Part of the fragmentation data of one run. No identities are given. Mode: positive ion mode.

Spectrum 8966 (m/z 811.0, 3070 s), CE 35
Product m/z,Relative
666.0,15
680.1,58
681.1,17
722.6,21
736.4,100
737.2,75
788.1,23
789.0,7
793.6,10
801.8,8

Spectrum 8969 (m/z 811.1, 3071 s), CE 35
Product m/z,Relative
666.3,10
679.9,22
680.6,23
722.5,5
723.2,7
727.7,4
736.8,100
788.2,13
789.1,3
793.2,5

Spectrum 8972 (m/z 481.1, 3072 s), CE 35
Product m/z,Relative
438.0,2
439.2,23
440.0,100
441.1,22
455.6,3
456.8,5
457.6,14

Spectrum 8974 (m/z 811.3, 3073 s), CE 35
Product m/z,Relative
666.1,13
680.1,51
681.0,8
722.6,11
736.6,100
737.4,22
738.0,11
788.1,22
792.8,7
801.8,14

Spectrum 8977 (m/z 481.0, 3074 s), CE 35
Product m/z,Relative
438.0,4
439.0,12
440.0,100
441.0,17
456.3,2
457.0,4
457.7,15

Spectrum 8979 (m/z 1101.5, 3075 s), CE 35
Product m/z,Relative
485.3,13
486.3,9
607.3,12
647.3,22
665.3,100
666.3,17
892.4,13
1043.4,37
1083.6,24
1084.6,10

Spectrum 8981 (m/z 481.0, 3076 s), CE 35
Product m/z,Relative
438.0,43
439.2,17
440.0,100
441.0,16
455.7,5
456.5,2
457.5,17

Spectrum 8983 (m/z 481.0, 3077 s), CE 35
Product m/z,Relative
438.0,15
439.0,12
440.0,100
441.0,19
455.6,3
456.7,5
457.6,13

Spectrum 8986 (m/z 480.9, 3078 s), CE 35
Product m/z,Relative
438.0,38
439.0,12
440.0,100
441.0,15
455.6,5
456.8,4
457.6,15

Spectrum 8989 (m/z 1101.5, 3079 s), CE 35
Product m/z,Relative
485.4,16
486.3,9
607.3,8
647.3,22
665.3,100
666.4,17
892.4,15
1043.3,41
1083.5,24
1084.6,11

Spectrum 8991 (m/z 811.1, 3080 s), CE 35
Product m/z,Relative
666.1,7
679.8,22
680.6,22
722.4,6
723.1,8
736.6,100
737.5,19
788.1,15
793.2,7
801.7,6

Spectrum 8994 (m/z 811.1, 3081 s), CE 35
Product m/z,Relative
438.0,13
665.8,9
666.6,10
680.1,80
681.1,13
722.6,18
736.3,100
737.0,100
788.1,33
793.1,13

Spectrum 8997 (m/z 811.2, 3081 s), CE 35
Product m/z,Relative
438.0,6
666.1,10
680.1,34
681.0,11
722.6,11
736.6,100
737.5,18
788.1,15
794.1,6
801.7,8

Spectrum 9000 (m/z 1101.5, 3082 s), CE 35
Product m/z,Relative
485.3,12
486.3,9
607.4,10
647.3,21
665.3,100
666.3,17
892.4,14
1043.4,35
1083.5,21
1084.6,11

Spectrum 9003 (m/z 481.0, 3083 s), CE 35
Product m/z,Relative
438.0,6
439.3,23
440.0,100
441.1,21
456.6,5
457.6,16

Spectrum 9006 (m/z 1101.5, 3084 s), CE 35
Product m/z,Relative
485.2,8
647.3,20
648.5,8
665.3,100
666.3,33
892.4,14
1043.3,34
1044.4,16
1083.5,17
1084.6,12

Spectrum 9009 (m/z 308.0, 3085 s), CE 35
Product m/z,Relative
174.9,12
201.9,32
208.1,10
209.1,18
244.1,92
245.1,25
265.9,71
267.0,14
280.0,100
281.0,11

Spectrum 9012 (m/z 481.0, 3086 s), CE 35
Product m/z,Relative
438.0,4
439.0,13
440.0,100
440.9,15
456.8,6
457.6,14
458.6,2

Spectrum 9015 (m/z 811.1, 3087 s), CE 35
Product m/z,Relative
665.9,7
666.6,6
680.1,48
681.1,10
722.6,13
736.6,100
737.5,18
788.1,17
789.1,5
793.6,7

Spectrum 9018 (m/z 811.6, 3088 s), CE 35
Product m/z,Relative
438.0,13
680.0,63
680.9,16
722.7,20
736.4,100
737.0,93
787.9,17
788.5,23
793.6,15
802.1,23

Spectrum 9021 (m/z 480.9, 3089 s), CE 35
Product m/z,Relative
438.0,26
438.9,13
440.0,100
441.1,22
455.4,6
456.6,3
457.5,16
458.6,2

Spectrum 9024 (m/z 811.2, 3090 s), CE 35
Product m/z,Relative
438.0,7
666.5,6
680.1,43
681.1,11
722.7,13
736.6,100
737.5,17
788.1,13
793.1,9
802.0,5

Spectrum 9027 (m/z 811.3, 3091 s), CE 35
Product m/z,Relative
666.0,9
680.0,40
681.0,9
722.4,7
723.1,7
736.6,100
737.4,27
788.1,22
789.1,8
801.6,8

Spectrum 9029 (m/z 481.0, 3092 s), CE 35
Product m/z,Relative
438.1,3
439.2,17
440.0,100
440.9,16
456.4,3
457.4,19
458.5,3

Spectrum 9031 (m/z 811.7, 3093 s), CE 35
Product m/z,Relative
666.1,8
679.8,21
680.5,22
722.7,13
736.6,100
737.4,21
738.0,7
788.1,18
793.3,10
802.0,22

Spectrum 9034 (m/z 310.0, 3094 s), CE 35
Product m/z,Relative
204.1,22
244.0,27
245.0,23
246.0,70
247.1,18
267.0,11
267.9,72
268.8,11
281.1,14
282.0,100

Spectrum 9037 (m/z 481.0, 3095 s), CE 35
Product m/z,Relative
437.9,3
439.0,13
440.0,100
441.0,16
456.8,2
457.6,13

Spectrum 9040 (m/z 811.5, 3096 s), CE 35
Product m/z,Relative
437.9,6
665.8,7
679.9,19
680.5,23
722.6,9
736.6,100
737.5,24
787.8,10
788.7,15
801.8,11

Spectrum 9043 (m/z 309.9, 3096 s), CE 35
Product m/z,Relative
202.0,15
204.1,20
244.0,40
245.0,16
246.0,62
247.1,16
267.1,12
268.0,59
281.1,15
282.0,100

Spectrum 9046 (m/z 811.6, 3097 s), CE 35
Product m/z,Relative
665.9,9
666.7,10
680.2,67
681.3,14
722.8,16
736.5,100
737.2,80
787.9,14
788.6,16
793.2,9

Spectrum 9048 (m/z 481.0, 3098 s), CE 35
Product m/z,Relative
438.0,19
439.3,21
440.0,100
441.0,18
455.8,3
456.8,4
457.6,16

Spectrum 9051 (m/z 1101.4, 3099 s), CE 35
Product m/z,Relative
485.3,13
486.2,9
607.3,9
647.3,23
665.3,100
666.2,14
892.4,14
1043.4,36
1083.5,26
1084.6,7

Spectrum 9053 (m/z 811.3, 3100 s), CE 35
Product m/z,Relative
438.1,12
665.9,11
680.1,65
681.2,10
722.6,14
736.4,100
737.0,90
788.1,30
793.6,11
802.2,12

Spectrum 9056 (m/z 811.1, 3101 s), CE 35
Product m/z,Relative
666.5,14
679.9,58
680.5,34
722.4,13
727.9,13
736.3,100
737.0,95
738.0,13
787.9,14
788.6,20

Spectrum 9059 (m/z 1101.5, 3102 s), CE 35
Product m/z,Relative
485.3,12
607.3,8
647.3,20
665.3,100
666.3,24
892.3,16
1043.4,34
1044.5,8
1083.5,19
1084.6,10

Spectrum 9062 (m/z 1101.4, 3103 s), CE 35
Product m/z,Relative
485.3,13
486.3,9
607.3,9
647.3,21
665.3,100
666.4,14
892.3,15
1043.4,35
1083.5,22
1084.6,8

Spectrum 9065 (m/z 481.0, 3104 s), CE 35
Product m/z,Relative
438.0,9
439.2,18
440.0,100
441.1,15
456.2,3
457.6,14

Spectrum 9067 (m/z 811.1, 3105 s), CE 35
Product m/z,Relative
666.2,12
680.1,43
681.1,9
722.7,10
727.8,4
736.6,100
737.6,16
787.9,9
788.6,10
793.2,6

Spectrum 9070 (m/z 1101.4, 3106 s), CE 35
Product m/z,Relative
485.4,14
486.4,8
607.4,17
647.3,28
665.3,100
666.3,32
892.3,12
1043.4,47
1044.4,9
1083.6,32

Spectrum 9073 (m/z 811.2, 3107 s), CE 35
Product m/z,Relative
438.1,8
665.8,8
680.1,70
681.0,17
722.6,10
736.4,100
737.1,59
738.0,14
787.8,14
793.6,12

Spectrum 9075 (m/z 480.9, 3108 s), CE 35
Product m/z,Relative
438.0,6
439.0,13
440.0,100
441.0,18
456.8,6
457.6,13

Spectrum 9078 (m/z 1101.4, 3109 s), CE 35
Product m/z,Relative
485.3,11
486.2,10
607.3,9
647.3,24
665.2,100
666.3,18
892.4,12
1043.4,37
1083.5,22
1084.6,8

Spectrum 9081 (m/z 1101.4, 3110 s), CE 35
Product m/z,Relative
485.3,12
486.3,11
607.3,9
647.3,19
665.3,100
666.3,24
892.3,13
1043.4,36
1044.5,8
1083.6,28

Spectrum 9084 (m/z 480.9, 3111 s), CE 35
Product m/z,Relative
438.0,39
439.2,17
440.0,100
441.0,15
455.6,7
456.9,5
457.6,14
458.5,2

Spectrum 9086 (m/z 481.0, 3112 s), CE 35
Product m/z,Relative
438.0,39
439.2,18
440.0,100
441.1,17
455.6,4
456.6,4
457.5,17

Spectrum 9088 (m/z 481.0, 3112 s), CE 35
Product m/z,Relative
438.0,4
439.0,13
440.0,100
441.0,18
456.6,3
457.6,15

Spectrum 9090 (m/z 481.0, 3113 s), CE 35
Product m/z,Relative
438.0,9
439.2,19
440.0,100
441.0,17
457.3,19

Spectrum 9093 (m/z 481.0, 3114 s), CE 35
Product m/z,Relative
438.1,26
439.4,22
440.1,100
441.1,19
455.6,5
457.4,20
458.7,2

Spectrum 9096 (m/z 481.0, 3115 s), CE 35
Product m/z,Relative
438.0,3
439.0,12
440.0,100
441.1,16
456.8,6
457.6,14
458.7,2

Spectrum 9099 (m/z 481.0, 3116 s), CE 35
Product m/z,Relative
438.0,27
439.1,13
440.0,100
441.0,17
455.5,4
456.8,5
457.6,15

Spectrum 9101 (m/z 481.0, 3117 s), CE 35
Product m/z,Relative
438.0,3
439.1,12
440.0,100
441.0,16
456.5,2
457.5,18

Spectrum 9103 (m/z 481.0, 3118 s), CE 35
Product m/z,Relative
438.1,2
439.0,11
440.0,100
441.0,15
456.6,3
457.5,16
458.6,2

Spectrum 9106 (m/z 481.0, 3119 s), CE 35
Product m/z,Relative
438.2,2
439.2,21
440.0,100
441.1,16
456.6,5
457.6,15
458.6,2

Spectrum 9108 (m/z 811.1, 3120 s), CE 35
Product m/z,Relative
666.0,14
680.1,73
680.9,13
727.9,11
736.3,100
737.0,98
737.9,11
788.0,35
793.1,14
801.7,12

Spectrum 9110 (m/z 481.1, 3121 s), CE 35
Product m/z,Relative
439.1,12
440.0,100
441.1,14
456.7,5
457.6,11
458.8,2

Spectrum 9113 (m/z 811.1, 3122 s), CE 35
Product m/z,Relative
666.0,5
666.7,5
680.0,22
680.7,22
722.8,9
728.3,3
736.8,100
787.9,8
788.5,6
793.2,6

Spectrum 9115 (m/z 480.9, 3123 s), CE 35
Product m/z,Relative
438.0,52
439.2,20
440.0,100
441.0,16
455.0,2
455.6,8
456.6,4
457.5,16
458.6,2

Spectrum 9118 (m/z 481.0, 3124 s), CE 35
Product m/z,Relative
438.2,32
439.4,17
440.1,100
441.0,11
455.6,5
457.4,16

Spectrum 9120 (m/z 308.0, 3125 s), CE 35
Product m/z,Relative
175.0,8
202.0,33
208.1,7
209.2,11
244.0,96
245.0,26
265.9,73
266.9,14
280.1,100
281.2,14

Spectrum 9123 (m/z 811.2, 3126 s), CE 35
Product m/z,Relative
666.5,12
680.1,68
681.0,17
722.6,16
736.3,91
737.1,100
787.9,20
788.5,17
793.1,13
801.8,13

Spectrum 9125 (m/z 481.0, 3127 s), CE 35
Product m/z,Relative
438.0,4
439.1,10
440.0,100
441.1,17
456.8,7
457.6,12

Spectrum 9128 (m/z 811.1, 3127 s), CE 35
Product m/z,Relative
666.0,9
679.8,25
680.6,28
722.6,12
727.8,6
736.6,100
737.4,16
788.0,14
793.2,7
801.8,6

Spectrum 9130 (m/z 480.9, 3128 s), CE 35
Product m/z,Relative
438.0,59
439.2,18
440.0,100
441.1,14
455.6,8
456.8,4
457.6,15
458.6,2

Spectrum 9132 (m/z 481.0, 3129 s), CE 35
Product m/z,Relative
438.9,16
440.0,100
441.1,16
456.2,4
456.9,4
457.6,14
458.8,3

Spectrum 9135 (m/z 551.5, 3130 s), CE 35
Product m/z,Relative
210.2,8
211.3,6
324.2,100
325.3,20
389.7,6
438.2,17
446.4,6
469.1,6
494.9,21
542.3,8

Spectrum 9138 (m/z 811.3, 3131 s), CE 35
Product m/z,Relative
665.8,9
680.1,55
681.2,15
722.5,11
723.2,12
736.4,87
737.1,100
788.5,16
793.6,9
801.8,19

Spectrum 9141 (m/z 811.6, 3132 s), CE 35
Product m/z,Relative
666.1,8
680.1,52
681.4,5
722.6,11
736.6,100
737.6,18
787.8,11
788.6,14
793.7,6
801.8,14

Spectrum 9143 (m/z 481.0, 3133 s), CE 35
Product m/z,Relative
439.0,12
440.0,100
441.0,15
456.7,5
457.6,14
458.7,3

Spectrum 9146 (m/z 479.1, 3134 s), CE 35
Product m/z,Relative
438.0,100
439.0,14
455.6,13

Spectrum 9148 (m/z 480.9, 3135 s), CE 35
Product m/z,Relative
438.0,18
439.2,22
440.0,100
441.1,15
456.2,3
456.9,2
457.5,16
458.7,2

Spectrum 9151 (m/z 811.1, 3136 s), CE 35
Product m/z,Relative
666.0,11
680.1,65
680.9,10
722.6,16
727.7,13
736.4,100
737.0,89
738.0,17
788.0,21
793.2,12

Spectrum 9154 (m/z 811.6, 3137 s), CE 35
Product m/z,Relative
665.8,8
666.6,11
680.1,49
681.0,13
722.6,10
736.6,100
737.5,28
788.0,18
793.9,8
801.8,18

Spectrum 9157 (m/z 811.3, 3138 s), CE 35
Product m/z,Relative
438.0,14
666.6,11
680.1,72
681.0,20
723.0,13
736.4,96
737.0,100
738.0,12
787.9,22
788.7,13

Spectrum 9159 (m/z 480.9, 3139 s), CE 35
Product m/z,Relative
438.0,3
439.1,14
440.0,100
441.0,16
456.5,3
457.4,18
458.7,2

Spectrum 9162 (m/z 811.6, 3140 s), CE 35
Product m/z,Relative
438.0,10
666.6,9
680.1,68
681.1,14
722.6,19
736.4,100
737.0,88
788.1,29
793.3,10
801.7,16

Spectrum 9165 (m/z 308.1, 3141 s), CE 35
Product m/z,Relative
175.0,13
202.1,38
208.1,10
209.2,14
244.0,98
245.1,26
265.9,63
267.0,20
280.0,100
281.0,12

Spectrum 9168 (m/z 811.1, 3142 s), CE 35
Product m/z,Relative
666.0,6
666.7,6
680.2,41
681.2,7
722.8,10
727.8,4
736.8,100
788.1,14
789.1,3
793.6,6

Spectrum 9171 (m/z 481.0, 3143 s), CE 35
Product m/z,Relative
438.0,15
439.0,14
440.0,100
441.0,15
455.6,3
456.8,5
457.6,14
458.6,2

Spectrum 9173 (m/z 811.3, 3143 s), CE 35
Product m/z,Relative
666.1,10
679.8,17
680.6,19
722.4,6
727.8,7
736.6,100
737.6,18
788.2,22
793.5,8
801.7,10

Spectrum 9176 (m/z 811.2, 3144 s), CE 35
Product m/z,Relative
438.0,5
665.8,5
680.1,45
681.1,9
722.6,10
736.6,100
737.5,19
788.1,18
793.3,6
801.7,6

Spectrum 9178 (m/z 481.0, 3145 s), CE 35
Product m/z,Relative
438.0,2
439.2,23
440.0,100
441.1,19
456.5,5
457.5,16
458.5,3

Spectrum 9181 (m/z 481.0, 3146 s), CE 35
Product m/z,Relative
438.0,3
439.0,11
440.0,100
441.0,15
456.9,3
457.6,12

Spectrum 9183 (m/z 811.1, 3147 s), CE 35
Product m/z,Relative
666.1,17
680.1,73
681.2,16
722.7,17
736.3,93
737.1,100
738.1,8
788.1,30
794.0,8
801.8,10

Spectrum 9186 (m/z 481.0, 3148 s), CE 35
Product m/z,Relative
438.0,8
439.2,17
440.0,100
441.0,18
456.4,4
457.5,20
458.8,2

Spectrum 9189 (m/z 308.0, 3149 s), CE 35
Product m/z,Relative
175.0,10
202.0,33
208.1,9
209.1,11
244.1,91
245.2,26
265.9,70
267.0,12
280.0,100
281.0,13

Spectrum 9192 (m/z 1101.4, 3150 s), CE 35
Product m/z,Relative
485.3,12
486.3,12
607.3,8
647.2,23
665.3,100
666.4,21
892.4,13
1043.4,34
1083.5,22
1084.7,11

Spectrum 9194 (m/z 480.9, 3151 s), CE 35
Product m/z,Relative
438.0,34
439.3,26
440.0,100
441.0,19
455.5,5
456.5,4
457.5,18
458.6,2

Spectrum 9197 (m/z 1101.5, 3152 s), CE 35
Product m/z,Relative
485.3,13
486.3,10
607.3,9
647.3,21
665.3,100
666.4,18
892.4,13
1043.4,37
1083.6,23
1084.6,11

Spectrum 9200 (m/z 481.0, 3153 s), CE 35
Product m/z,Relative
438.2,59
439.4,19
440.1,100
441.0,9
455.6,8
456.7,3
457.6,13

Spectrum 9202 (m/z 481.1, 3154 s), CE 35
Product m/z,Relative
438.1,35
439.4,20
440.1,100
441.0,13
455.6,5
456.8,3
457.6,13

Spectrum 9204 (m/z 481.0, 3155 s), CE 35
Product m/z,Relative
438.1,3
439.3,20
440.0,100
441.0,19
457.4,19
458.7,2

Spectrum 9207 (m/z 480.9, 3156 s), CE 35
Product m/z,Relative
438.1,6
439.2,17
440.0,100
441.1,16
456.8,5
457.6,15

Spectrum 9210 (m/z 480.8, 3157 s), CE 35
Product m/z,Relative
437.9,67
439.2,25
440.0,100
441.0,20
455.6,10
456.8,4
457.6,17
458.6,2

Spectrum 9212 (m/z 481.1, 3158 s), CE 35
Product m/z,Relative
438.0,4
439.2,20
440.0,100
441.0,17
456.6,4
457.6,16
458.6,2

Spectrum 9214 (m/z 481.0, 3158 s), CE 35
Product m/z,Relative
438.0,5
439.2,17
440.0,100
441.0,16
456.7,5
457.6,13
458.6,3

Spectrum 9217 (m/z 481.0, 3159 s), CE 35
Product m/z,Relative
438.9,15
440.0,100
441.0,17
457.3,17

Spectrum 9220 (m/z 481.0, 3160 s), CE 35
Product m/z,Relative
439.0,12
440.0,100
441.0,15
456.5,4
457.5,15
458.6,2

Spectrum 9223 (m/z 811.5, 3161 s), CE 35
Product m/z,Relative
438.1,6
666.1,9
680.1,41
722.3,5
723.1,7
736.6,100
737.5,20
788.1,17
789.2,5
801.8,12

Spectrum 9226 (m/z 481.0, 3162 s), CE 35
Product m/z,Relative
438.1,51
439.1,11
440.1,100
441.0,10
455.6,7
456.8,3
457.6,11

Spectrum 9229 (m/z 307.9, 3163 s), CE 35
Product m/z,Relative
175.0,8
202.0,29
208.0,8
209.1,12
244.0,94
245.0,22
265.9,62
266.9,13
280.0,100
281.0,9

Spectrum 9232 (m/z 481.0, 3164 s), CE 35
Product m/z,Relative
438.0,37
439.2,19
440.0,100
441.0,17
455.5,7
456.6,3
457.5,16
458.6,2

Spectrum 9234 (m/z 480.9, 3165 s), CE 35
Product m/z,Relative
437.9,6
439.0,11
439.9,100
441.0,18
456.6,2
457.5,14
458.6,2

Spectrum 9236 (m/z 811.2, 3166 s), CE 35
Product m/z,Relative
438.0,8
665.9,7
666.5,8
679.8,24
680.7,29
722.6,9
736.6,100
737.6,27
788.0,22
793.3,8

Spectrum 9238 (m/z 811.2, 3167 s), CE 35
Product m/z,Relative
665.8,6
666.6,7
680.1,47
681.2,9
722.7,9
736.6,100
737.4,15
738.1,7
788.1,16
793.2,7

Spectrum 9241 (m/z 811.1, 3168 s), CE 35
Product m/z,Relative
438.0,4
666.0,9
679.8,24
680.5,27
722.6,9
736.6,100
737.5,17
788.1,24
793.2,7
802.0,6

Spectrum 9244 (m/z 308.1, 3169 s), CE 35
Product m/z,Relative
174.9,10
202.0,35
208.1,9
209.2,12
244.0,100
245.1,27
265.9,71
266.9,12
280.0,97
281.0,10

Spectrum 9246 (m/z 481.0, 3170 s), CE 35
Product m/z,Relative
438.0,2
439.1,13
440.0,100
441.1,16
456.4,3
457.0,4
457.6,11
458.6,3

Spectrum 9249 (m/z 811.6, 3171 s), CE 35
Product m/z,Relative
438.1,6
666.1,9
679.8,25
680.5,25
723.1,6
736.6,100
737.5,22
788.1,17
801.5,5
802.2,7

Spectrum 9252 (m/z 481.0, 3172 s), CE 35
Product m/z,Relative
438.1,43
439.3,22
440.0,100
441.1,15
455.6,6
456.7,3
457.6,16

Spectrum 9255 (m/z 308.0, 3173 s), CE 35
Product m/z,Relative
174.9,9
201.9,28
208.1,6
209.0,10
244.0,100
245.1,20
265.9,68
267.0,13
280.0,92
281.1,8

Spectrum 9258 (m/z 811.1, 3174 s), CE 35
Product m/z,Relative
438.0,12
666.4,10
680.1,60
680.9,14
722.6,14
736.3,83
737.2,100
787.8,12
788.4,21
801.9,13

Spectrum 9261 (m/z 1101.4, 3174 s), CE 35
Product m/z,Relative
485.4,12
486.3,8
607.3,10
647.3,22
665.3,100
666.3,12
892.3,15
1043.4,38
1083.5,25
1084.7,8

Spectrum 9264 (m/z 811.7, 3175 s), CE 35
Product m/z,Relative
438.1,7
665.9,6
666.7,6
680.1,43
681.2,12
722.6,10
736.6,100
737.5,20
788.1,20
801.8,13

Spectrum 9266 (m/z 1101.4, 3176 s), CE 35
Product m/z,Relative
485.3,12
486.2,8
607.3,9
647.2,20
665.2,100
666.3,21
892.3,15
1043.4,31
1083.5,22
1084.7,11

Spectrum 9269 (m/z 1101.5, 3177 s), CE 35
Product m/z,Relative
485.3,11
607.3,12
647.2,21
665.2,100
666.2,25
892.4,14
1043.4,38
1044.6,12
1083.5,21
1084.5,13

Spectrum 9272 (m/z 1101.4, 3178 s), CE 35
Product m/z,Relative
485.3,12
486.2,8
607.3,9
647.3,19
665.3,100
666.3,13
892.4,14
1043.4,35
1083.5,24
1084.6,8

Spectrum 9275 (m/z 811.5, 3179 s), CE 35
Product m/z,Relative
438.0,9
666.0,11
680.1,46
723.1,10
736.6,100
737.4,22
788.1,23
789.1,7
793.7,8
801.7,14

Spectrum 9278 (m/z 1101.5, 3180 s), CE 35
Product m/z,Relative
485.3,9
486.3,9
647.3,18
665.2,100
666.2,32
892.4,16
1043.3,30
1044.4,11
1083.6,22
1084.6,16

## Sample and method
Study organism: Lotus japonicus
Acquired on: LTQ-FT (Thermo Fisher Scientific)
Sample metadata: tissue: flower; ecotype: MG-20; organism: Lotus japonicus
Dataset: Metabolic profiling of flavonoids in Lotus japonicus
